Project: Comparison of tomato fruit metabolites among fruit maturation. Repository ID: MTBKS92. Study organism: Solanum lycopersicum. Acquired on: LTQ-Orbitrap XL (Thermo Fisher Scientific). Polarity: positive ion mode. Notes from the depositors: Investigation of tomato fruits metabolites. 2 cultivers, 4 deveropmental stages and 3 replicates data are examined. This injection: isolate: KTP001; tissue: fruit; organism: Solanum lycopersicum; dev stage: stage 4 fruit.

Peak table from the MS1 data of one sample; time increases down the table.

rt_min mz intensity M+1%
2.71 199.133 4.5e4 -
2.71 578.299 4.1e4 -
2.73 253.155 8.4e4 -
2.73 326.985 7.5e4 -
2.73 578.286 6.4e4 -
2.75 141.091 9.4e4 -
2.75 199.139 7.7e4 -
2.75 199.096 5.6e4 -
2.75 182.081 4.4e4 -
2.77 209.128 1.9e5 -
2.77 101.060 6.8e4 -
2.77 262.165 4.4e4 -
2.79 280.995 4.9e4 -
2.82 149.060 8.7e4 -
2.84 142.993 1.9e5 -
2.84 184.019 1.4e5 -
2.84 229.077 8.1e4 -
2.84 265.023 6.5e4 -
2.84 116.034 4.4e4 -
2.86 342.141 1.7e5 18
2.86 326.972 7.0e4 -
2.86 370.153 6.1e4 -
2.86 360.150 4.3e4 -
2.86 187.126 3.9e4 -
2.88 235.184 4.6e4 -
2.88 578.171 4.3e4 -
2.88 200.044 3.6e4 -
2.91 210.061 8.9e4 -
2.93 298.115 8.1e4 -
2.93 578.121 3.8e4 -
2.96 199.181 6.6e4 -
2.98 193.034 5.7e4 -
2.98 350.090 4.3e4 -
2.98 310.150 3.6e4 -
3.01 113.060 7.3e4 -
3.03 578.149 3.7e4 -
3.06 326.993 5.1e4 -
3.08 203.139 1.4e5 -
3.08 251.139 1.2e5 14
3.08 111.044 5.7e4 -
